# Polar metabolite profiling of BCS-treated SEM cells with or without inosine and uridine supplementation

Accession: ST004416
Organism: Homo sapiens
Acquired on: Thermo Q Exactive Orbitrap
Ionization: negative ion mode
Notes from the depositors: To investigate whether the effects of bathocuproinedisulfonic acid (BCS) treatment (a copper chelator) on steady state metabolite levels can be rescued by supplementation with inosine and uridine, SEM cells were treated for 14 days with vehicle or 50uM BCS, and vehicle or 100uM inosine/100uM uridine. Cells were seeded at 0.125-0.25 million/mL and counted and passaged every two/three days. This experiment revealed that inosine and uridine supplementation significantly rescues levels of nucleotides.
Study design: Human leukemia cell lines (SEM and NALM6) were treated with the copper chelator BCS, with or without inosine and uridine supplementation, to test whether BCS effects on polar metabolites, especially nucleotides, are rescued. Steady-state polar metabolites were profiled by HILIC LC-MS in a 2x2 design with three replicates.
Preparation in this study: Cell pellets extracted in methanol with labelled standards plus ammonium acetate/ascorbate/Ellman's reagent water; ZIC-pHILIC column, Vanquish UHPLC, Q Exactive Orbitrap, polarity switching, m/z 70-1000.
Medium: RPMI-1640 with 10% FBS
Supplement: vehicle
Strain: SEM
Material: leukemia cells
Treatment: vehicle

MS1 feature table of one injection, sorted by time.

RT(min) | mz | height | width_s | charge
10.20 | 110.992 | 6.4e5 | 10 | -
10.20 | 426.937 | 5.5e5 | 16 | -
10.20 | 381.037 | 2.8e5 | 27 | -
10.20 | 392.903 | 2.7e5 | 17 | -
10.20 | 290.007 | 2.4e5 | 20 | -
10.20 | 409.031 | 2.0e5 | 13 | -
10.20 | 363.068 | 2.0e5 | 12 | -
10.20 | 177.041 | 1.5e5 | 22 | -
10.22 | 379.067 | 4.7e5 | 17 | -
10.22 | 281.463 | 1.5e5 | 10 | -
10.24 | 175.036 | 3.6e5 | 5 | -
10.24 | 545.968 | 2.5e5 | 21 | -
10.24 | 365.043 | 1.4e5 | 23 | -
10.24 | 200.998 | 1.4e5 | 56 | -
10.24 | 114.021 | 1.2e5 | 19 | -
10.26 | 128.037 | 1.3e6 | 23 | 1
10.26 | 87.009 | 9.4e5 | 8 | -
10.26 | 603.990 | 9.3e5 | 9 | -
10.26 | 122.992 | 7.2e5 | 9 | -
10.26 | 155.994 | 5.9e5 | 8 | -
10.26 | 392.036 | 3.6e5 | 9 | -
10.26 | 189.022 | 3.6e5 | 15 | -
10.26 | 483.043 | 3.0e5 | 20 | -
10.26 | 367.987 | 2.2e5 | 16 | -
10.26 | 198.987 | 1.1e5 | 8 | -
10.26 | 317.016 | 1.1e5 | 15 | -
10.26 | 406.043 | 1.0e5 | 10 | -
10.28 | 112.989 | 6.6e5 | 6 | -
10.28 | 78.959 | 3.8e5 | 12 | -
10.28 | 135.075 | 3.1e5 | 10 | -
10.28 | 89.006 | 1.5e5 | 8 | -
10.28 | 194.997 | 7.3e4 | 26 | -
10.34 | 175.036 | 1.1e6 | 13 | -
10.34 | 309.046 | 1.0e6 | 19 | 1
10.34 | 86.025 | 9.9e4 | 20 | -
10.34 | 377.072 | 8.4e4 | 7 | -
10.34 | 207.001 | 8.3e4 | 7 | -
10.36 | 362.041 | 1.4e6 | 24 | -
10.36 | 132.032 | 1.3e6 | 12 | -
10.36 | 241.012 | 4.6e5 | 13 | -
10.36 | 426.032 | 2.6e5 | 9 | -
10.36 | 247.046 | 1.1e5 | 22 | -
10.36 | 230.000 | 1.0e5 | 19 | -
10.36 | 170.011 | 8.7e4 | 6 | -
10.36 | 322.980 | 8.4e4 | 18 | -
10.36 | 423.116 | 8.2e4 | 14 | -
10.38 | 164.029 | 2.1e5 | 12 | -
10.38 | 175.018 | 2.0e5 | 8 | -
10.38 | 145.052 | 8.2e4 | 28 | -
10.40 | 183.013 | 1.2e5 | 12 | -
10.40 | 176.040 | 9.0e4 | 9 | -
10.40 | 101.061 | 8.6e4 | 81 | -
10.42 | 112.989 | 7.1e5 | 9 | -
10.42 | 71.014 | 3.0e5 | 7 | -
10.42 | 207.025 | 2.0e5 | 6 | -
10.42 | 372.003 | 1.6e5 | 13 | -
10.42 | 199.171 | 1.3e5 | 52 | -
10.42 | 221.031 | 1.3e5 | 19 | -
10.42 | 244.971 | 1.2e5 | 21 | -
10.42 | 111.021 | 8.3e4 | 8 | -
10.44 | 465.088 | 1.5e5 | 27 | -
10.44 | 185.010 | 1.3e5 | 18 | -
10.44 | 291.035 | 8.2e4 | 25 | -
10.44 | 533.205 | 7.6e4 | 8 | -
10.44 | 171.067 | 6.7e4 | 18 | -
10.44 | 351.056 | 5.2e4 | 8 | -
10.46 | 280.056 | 1.1e5 | 32 | -
10.48 | 295.885 | 3.1e5 | 33 | -
10.48 | 275.041 | 2.5e5 | 32 | -
10.48 | 98.967 | 1.9e5 | 35 | -
10.48 | 557.081 | 1.6e5 | 27 | -
10.48 | 555.065 | 1.3e5 | 18 | -
10.48 | 185.113 | 1.2e5 | 20 | -
10.48 | 519.190 | 9.0e4 | 8 | -
10.48 | 130.016 | 7.4e4 | 12 | -
10.50 | 341.073 | 1.0e6 | 16 | 1
10.50 | 87.009 | 8.7e5 | 6 | -
10.50 | 78.959 | 2.3e5 | 12 | -
10.50 | 263.041 | 2.2e5 | 19 | -
10.50 | 467.047 | 1.4e5 | 16 | -
10.50 | 407.083 | 1.1e5 | 45 | -
10.50 | 367.973 | 1.0e5 | 7 | -
10.50 | 263.057 | 9.7e4 | 6 | -
10.50 | 284.268 | 7.7e4 | 34 | -
10.50 | 206.031 | 6.3e4 | 34 | -
10.52 | 135.074 | 5.0e5 | 8 | -
10.52 | 309.992 | 1.4e5 | 14 | -
10.52 | 336.327 | 1.1e5 | 16 | -
10.52 | 509.059 | 1.1e5 | 22 | -
10.52 | 135.015 | 1.1e5 | 34 | -
10.52 | 123.903 | 1.0e5 | 40 | -
10.52 | 175.087 | 6.7e4 | 9 | -
10.52 | 80.012 | 6.4e4 | 11 | -
10.53 | 134.990 | 4.9e5 | 15 | -
10.53 | 451.073 | 2.6e5 | 16 | -
10.53 | 422.793 | 2.2e5 | 13 | -
10.53 | 157.015 | 1.1e5 | 58 | -
10.53 | 74.025 | 1.1e5 | 46 | -
10.53 | 227.202 | 9.9e4 | 92 | -
10.53 | 115.041 | 8.6e4 | 76 | -
10.53 | 288.975 | 8.4e4 | 7 | -
10.55 | 259.984 | 3.6e5 | 9 | -
10.55 | 396.971 | 3.4e5 | 25 | -
10.55 | 259.977 | 2.6e5 | 7 | -
10.55 | 297.883 | 1.9e5 | 47 | -
10.55 | 541.085 | 1.8e5 | 35 | -
10.55 | 319.011 | 1.6e5 | 18 | -
10.55 | 337.011 | 1.5e5 | 16 | -
10.55 | 603.991 | 1.4e5 | 16 | -
10.55 | 118.024 | 8.3e4 | 14 | -
10.55 | 351.025 | 7.9e4 | 12 | -
10.55 | 393.067 | 7.5e4 | 46 | -
10.55 | 188.021 | 7.4e4 | 13 | -
10.55 | 151.982 | 6.2e4 | 8 | -
10.55 | 105.509 | 5.6e4 | 19 | -
10.55 | 85.004 | 4.7e4 | 7 | -
10.57 | 303.083 | 8.7e5 | 14 | 1
10.57 | 112.989 | 6.1e5 | 21 | -
10.57 | 134.990 | 3.7e5 | 27 | -
10.57 | 285.073 | 3.4e5 | 12 | -
10.57 | 291.016 | 2.0e5 | 21 | -
10.57 | 151.039 | 7.2e4 | 11 | -
10.57 | 189.041 | 5.2e4 | 11 | -
10.59 | 368.977 | 1.5e5 | 7 | -
10.59 | 299.041 | 8.3e4 | 19 | -
10.59 | 135.044 | 7.9e4 | 8 | -
10.59 | 495.080 | 7.6e4 | 31 | -
10.61 | 184.986 | 1.8e5 | 14 | -
10.61 | 262.025 | 1.1e5 | 8 | -
10.61 | 238.008 | 9.4e4 | 35 | -
10.61 | 493.064 | 8.9e4 | 35 | -
10.61 | 171.140 | 8.6e4 | 77 | -
10.61 | 395.083 | 7.7e4 | 8 | -
10.61 | 357.047 | 7.4e4 | 15 | -
10.61 | 219.032 | 6.7e4 | 14 | -
10.61 | 437.005 | 6.5e4 | 9 | -
10.61 | 291.009 | 5.5e4 | 7 | -
10.61 | 100.008 | 5.3e4 | 9 | -
10.63 | 149.010 | 2.2e5 | 13 | -
10.63 | 246.990 | 1.5e5 | 12 | -
10.63 | 135.049 | 8.0e4 | 15 | -
10.65 | 334.010 | 1.3e6 | 16 | -
10.65 | 87.009 | 8.3e5 | 11 | -
10.65 | 235.046 | 5.7e5 | 18 | 1
10.65 | 303.016 | 9.2e4 | 20 | -
10.65 | 233.155 | 7.6e4 | 19 | -
10.67 | 491.047 | 1.0e5 | 9 | -
10.67 | 558.113 | 9.3e4 | 19 | -
10.67 | 519.190 | 9.1e4 | 14 | -
10.67 | 237.125 | 6.5e4 | 14 | -
10.67 | 668.027 | 5.9e4 | 15 | -
10.69 | 404.028 | 1.5e5 | 29 | -
10.69 | 175.018 | 1.2e5 | 11 | -
10.69 | 295.031 | 9.0e4 | 20 | -
10.69 | 383.046 | 5.3e4 | 9 | -
10.71 | 71.014 | 2.5e5 | 28 | -
10.71 | 525.053 | 2.0e5 | 18 | -
10.71 | 197.978 | 1.1e5 | 23 | -
10.71 | 326.964 | 8.6e4 | 28 | -
10.71 | 249.062 | 7.5e4 | 22 | -
10.71 | 481.064 | 7.4e4 | 8 | -
10.71 | 365.072 | 6.4e4 | 15 | -
10.71 | 210.041 | 4.8e4 | 7 | -
10.71 | 394.031 | 4.5e4 | 12 | -
10.73 | 76.970 | 4.5e5 | 446 | -
10.73 | 395.064 | 1.8e5 | 22 | -
10.73 | 449.038 | 1.1e5 | 40 | -
10.73 | 689.007 | 1.0e5 | 20 | -
10.73 | 171.104 | 8.8e4 | 37 | -
10.73 | 387.015 | 8.7e4 | 13 | -
10.73 | 533.206 | 5.8e4 | 15 | -
10.73 | 184.980 | 5.0e4 | 11 | -
10.75 | 96.960 | 5.2e5 | 23 | -
10.75 | 402.011 | 1.5e5 | 26 | -
10.75 | 421.007 | 1.1e5 | 19 | -
10.77 | 334.046 | 1.3e6 | 18 | -
10.77 | 265.056 | 3.4e5 | 14 | -
10.77 | 379.088 | 2.3e5 | 63 | -
10.77 | 667.024 | 2.1e5 | 30 | -
10.77 | 261.948 | 1.9e5 | 21 | -
10.77 | 422.984 | 1.6e5 | 5 | -
10.77 | 254.979 | 1.6e5 | 26 | -
10.77 | 295.067 | 1.2e5 | 16 | -
10.77 | 440.072 | 1.0e5 | 13 | -
10.77 | 213.041 | 1.0e5 | 19 | -
10.77 | 197.978 | 1.0e5 | 7 | -
10.77 | 201.005 | 8.7e4 | 25 | -
10.77 | 465.070 | 7.5e4 | 15 | -
10.77 | 286.919 | 7.2e4 | 13 | -
10.77 | 208.986 | 6.9e4 | 16 | -
10.77 | 94.993 | 6.0e4 | 21 | -
10.79 | 127.005 | 1.3e6 | 9 | -
10.79 | 523.074 | 3.1e5 | 54 | 1
10.79 | 441.069 | 2.7e5 | 14 | -
10.79 | 477.068 | 1.6e5 | 25 | -
10.79 | 134.991 | 1.6e5 | 15 | -
10.79 | 427.073 | 1.5e5 | 40 | -
10.79 | 461.057 | 1.3e5 | 12 | -
10.79 | 343.031 | 1.3e5 | 24 | -
10.79 | 522.078 | 1.2e5 | 24 | -
10.79 | 259.022 | 8.1e4 | 12 | -
10.79 | 205.036 | 7.4e4 | 16 | -
10.79 | 307.029 | 7.2e4 | 8 | -
10.79 | 291.053 | 6.7e4 | 16 | -
10.79 | 115.078 | 6.6e4 | 28 | -
10.81 | 365.034 | 3.1e5 | 21 | -
10.81 | 395.027 | 2.0e5 | 18 | -
10.81 | 337.022 | 1.8e5 | 13 | -
10.81 | 484.047 | 1.6e5 | 12 | -
10.81 | 305.051 | 1.6e5 | 24 | -
10.81 | 439.020 | 9.0e4 | 43 | -
10.81 | 406.043 | 8.9e4 | 33 | -
10.81 | 151.982 | 8.3e4 | 16 | -
10.81 | 130.016 | 7.2e4 | 14 | -
10.81 | 479.085 | 6.7e4 | 15 | -
10.81 | 203.021 | 6.2e4 | 11 | -
10.81 | 479.048 | 5.5e4 | 7 | -
10.81 | 180.060 | 5.2e4 | 15 | -
10.81 | 129.023 | 4.9e4 | 18 | -
10.81 | 194.997 | 4.0e4 | 8 | -
10.83 | 427.042 | 2.8e5 | 12 | -
10.83 | 285.025 | 2.8e5 | 19 | -
10.83 | 482.047 | 2.7e5 | 12 | -
10.83 | 168.982 | 1.2e5 | 12 | -
10.83 | 170.011 | 1.2e5 | 31 | -
10.83 | 494.047 | 1.2e5 | 12 | -
10.83 | 537.053 | 8.7e4 | 18 | -
10.83 | 929.302 | 7.9e4 | 14 | -
10.83 | 395.083 | 6.1e4 | 9 | -
10.83 | 124.042 | 5.0e4 | 14 | -
10.85 | 87.009 | 8.7e5 | 16 | -
10.85 | 371.538 | 1.9e5 | 16 | -
10.85 | 188.983 | 1.8e5 | 59 | -
10.85 | 128.000 | 1.3e5 | 35 | -
10.85 | 409.062 | 8.1e4 | 15 | -
10.85 | 241.036 | 6.8e4 | 13 | -
10.87 | 96.960 | 7.9e5 | 6 | -
10.87 | 304.982 | 7.4e5 | 63 | -
10.87 | 193.036 | 2.7e5 | 15 | -
10.87 | 744.086 | 2.5e5 | 18 | 1
10.87 | 417.052 | 1.2e5 | 8 | -
10.87 | 313.020 | 9.9e4 | 16 | -
10.87 | 219.176 | 9.8e4 | 35 | -
10.87 | 461.016 | 7.5e4 | 13 | -
10.87 | 366.039 | 6.6e4 | 12 | -
10.87 | 156.031 | 6.5e4 | 28 | -
10.87 | 669.040 | 6.2e4 | 11 | -
10.87 | 213.079 | 5.7e4 | 13 | -
10.89 | 483.043 | 8.6e5 | 14 | -
10.89 | 495.043 | 3.9e5 | 14 | 1
10.89 | 440.998 | 2.6e5 | 13 | -
10.89 | 353.053 | 1.7e5 | 14 | -
10.89 | 135.074 | 1.4e5 | 12 | -
10.89 | 555.066 | 8.0e4 | 11 | -
10.89 | 237.025 | 6.8e4 | 12 | -
10.89 | 134.019 | 4.9e4 | 8 | -
10.91 | 427.054 | 1.6e6 | 13 | 1
10.91 | 313.004 | 1.0e6 | 50 | -
10.91 | 279.036 | 9.2e5 | 15 | 1
10.91 | 408.059 | 4.4e5 | 27 | 1
10.91 | 155.000 | 3.8e5 | 49 | -
10.91 | 100.988 | 3.3e5 | 18 | -
10.91 | 439.034 | 2.7e5 | 15 | -
10.91 | 497.059 | 1.5e5 | 12 | -
10.91 | 407.063 | 1.2e5 | 32 | -
10.91 | 140.982 | 6.5e4 | 7 | -
10.91 | 451.054 | 6.0e4 | 12 | -
10.91 | 475.056 | 5.5e4 | 9 | -
10.91 | 352.057 | 4.8e4 | 5 | -
10.93 | 338.966 | 3.5e5 | 18 | -
10.93 | 485.059 | 3.4e5 | 11 | -
10.93 | 426.057 | 3.4e5 | 15 | -
10.93 | 185.987 | 1.1e5 | 65 | -
10.95 | 409.099 | 7.1e5 | 20 | 1
10.95 | 283.067 | 1.4e5 | 12 | -
10.95 | 467.085 | 9.9e4 | 21 | -
10.95 | 484.063 | 9.8e4 | 13 | -
10.95 | 318.992 | 9.7e4 | 14 | -
10.95 | 443.014 | 8.6e4 | 9 | -
10.95 | 309.992 | 7.6e4 | 12 | -
10.95 | 469.083 | 4.3e4 | 18 | -
10.97 | 128.037 | 1.1e6 | 13 | -
10.97 | 247.007 | 2.6e5 | 12 | -
10.97 | 312.008 | 2.4e5 | 52 | -
10.97 | 416.943 | 2.1e5 | 13 | -
10.97 | 323.006 | 1.9e5 | 15 | -
10.97 | 235.027 | 1.6e5 | 21 | -
10.97 | 505.083 | 1.4e5 | 32 | -
10.97 | 400.983 | 1.4e5 | 17 | -
10.97 | 441.050 | 1.3e5 | 11 | -
10.97 | 454.091 | 9.4e4 | 15 | -
10.97 | 322.010 | 8.3e4 | 11 | -
10.97 | 269.040 | 6.0e4 | 21 | -
10.99 | 233.011 | 1.2e6 | 14 | -
10.99 | 426.069 | 9.7e5 | 38 | -
10.99 | 161.027 | 5.9e5 | 14 | -
10.99 | 112.989 | 4.9e5 | 28 | -
10.99 | 365.017 | 3.9e5 | 13 | 1
10.99 | 393.048 | 3.3e5 | 34 | -
10.99 | 221.939 | 3.1e5 | 15 | -
10.99 | 239.004 | 2.7e5 | 45 | -
10.99 | 222.937 | 2.6e5 | 15 | -
10.99 | 262.025 | 1.8e5 | 12 | -
10.99 | 175.034 | 1.7e5 | 58 | -
10.99 | 160.031 | 1.4e5 | 12 | -
10.99 | 340.982 | 1.3e5 | 18 | -
10.99 | 418.959 | 1.3e5 | 13 | -
10.99 | 132.000 | 1.0e5 | 12 | -
10.99 | 364.021 | 1.0e5 | 18 | -
10.99 | 186.966 | 9.6e4 | 15 | -
10.99 | 257.030 | 8.0e4 | 19 | -
10.99 | 465.069 | 7.7e4 | 5 | -
10.99 | 328.980 | 7.3e4 | 35 | -
10.99 | 175.036 | 7.0e4 | 36 | -
10.99 | 114.986 | 6.6e4 | 13 | -
11.00 | 306.015 | 1.4e6 | 14 | -
11.00 | 263.021 | 3.7e5 | 17 | -
11.00 | 322.971 | 3.2e5 | 18 | -
11.00 | 588.075 | 1.8e5 | 15 | -
11.00 | 201.052 | 1.5e5 | 15 | -
11.00 | 89.011 | 1.4e5 | 18 | -
11.00 | 174.042 | 1.0e5 | 75 | -
11.00 | 377.017 | 8.9e4 | 15 | -
11.00 | 611.147 | 7.0e4 | 11 | -
11.00 | 241.217 | 6.0e4 | 9 | -
11.00 | 318.979 | 5.8e4 | 12 | -
11.02 | 261.006 | 4.8e5 | 17 | -
11.02 | 321.008 | 1.7e5 | 12 | -
11.02 | 260.009 | 1.5e5 | 17 | -
11.02 | 617.955 | 1.3e5 | 14 | -
11.02 | 175.018 | 1.2e5 | 11 | -
11.02 | 202.942 | 1.0e5 | 15 | -
11.02 | 308.072 | 9.8e4 | 13 | -
11.02 | 269.014 | 5.6e4 | 15 | -
11.02 | 236.998 | 5.4e4 | 15 | -
11.04 | 308.015 | 5.0e5 | 14 | 1
11.04 | 110.971 | 4.7e5 | 17 | -
11.04 | 128.969 | 3.4e5 | 14 | -
11.04 | 617.154 | 3.0e5 | 14 | 1
11.04 | 336.057 | 2.3e5 | 28 | -
11.04 | 300.914 | 1.5e5 | 12 | -
11.04 | 226.933 | 1.3e5 | 9 | -
11.04 | 263.004 | 1.1e5 | 26 | -
11.04 | 300.921 | 8.6e4 | 7 | -
11.04 | 461.093 | 6.5e4 | 17 | -
11.04 | 306.027 | 5.2e4 | 7 | -
11.06 | 273.006 | 1.1e6 | 17 | 1
11.06 | 265.020 | 6.4e5 | 26 | 1
11.06 | 132.996 | 3.9e5 | 13 | -
11.06 | 232.015 | 2.7e5 | 15 | -
11.06 | 204.980 | 2.4e5 | 13 | -
11.06 | 299.916 | 2.2e5 | 13 | -
11.06 | 291.016 | 2.0e5 | 17 | -
11.06 | 290.947 | 1.6e5 | 13 | -
11.06 | 510.956 | 1.6e5 | 14 | -
11.06 | 248.973 | 1.4e5 | 61 | -
11.06 | 154.948 | 1.4e5 | 26 | -
11.06 | 201.022 | 1.4e5 | 15 | -
11.06 | 200.953 | 8.9e4 | 11 | -
11.06 | 173.027 | 7.8e4 | 32 | -
11.06 | 192.962 | 6.0e4 | 13 | -
11.06 | 329.051 | 5.4e4 | 9 | -
11.06 | 211.972 | 5.1e4 | 13 | -
11.06 | 424.920 | 4.3e4 | 8 | -
11.08 | 201.041 | 4.0e5 | 19 | -
11.08 | 281.015 | 3.5e5 | 26 | -
11.08 | 200.966 | 3.3e5 | 15 | -
11.08 | 288.004 | 2.9e5 | 15 | -
11.08 | 272.009 | 2.9e5 | 18 | -
11.08 | 209.977 | 2.7e5 | 15 | -
11.08 | 376.894 | 2.6e5 | 13 | -
11.08 | 245.011 | 2.1e5 | 15 | -
11.08 | 166.976 | 1.5e5 | 14 | -
11.08 | 282.957 | 1.2e5 | 12 | -
11.08 | 400.949 | 8.4e4 | 27 | -
11.08 | 437.038 | 7.8e4 | 9 | -
11.08 | 197.003 | 7.2e4 | 34 | -
11.08 | 471.099 | 6.1e4 | 8 | -
11.08 | 213.079 | 5.8e4 | 13 | -
11.08 | 588.934 | 5.3e4 | 11 | -
11.08 | 212.970 | 4.6e4 | 8 | -
11.08 | 130.089 | 4.3e4 | 7 | -
11.10 | 289.001 | 1.0e6 | 18 | 1
11.10 | 210.973 | 9.2e5 | 18 | -
11.10 | 288.949 | 7.8e5 | 19 | -
11.10 | 301.020 | 6.6e5 | 15 | 1
11.10 | 245.030 | 3.4e5 | 19 | -
11.10 | 391.051 | 2.7e5 | 32 | 1
11.10 | 215.057 | 2.7e5 | 18 | -
11.10 | 155.036 | 1.5e5 | 19 | -
11.10 | 335.062 | 1.5e5 | 46 | -
11.10 | 452.082 | 1.5e5 | 8 | -
11.10 | 89.010 | 1.2e5 | 15 | -
11.10 | 269.942 | 1.0e5 | 18 | -
11.10 | 197.978 | 8.3e4 | 5 | -
11.10 | 88.993 | 7.6e4 | 12 | -
11.10 | 320.991 | 7.3e4 | 14 | -
11.10 | 277.001 | 6.9e4 | 14 | -
11.10 | 174.964 | 6.8e4 | 31 | -
11.10 | 290.020 | 6.6e4 | 13 | -
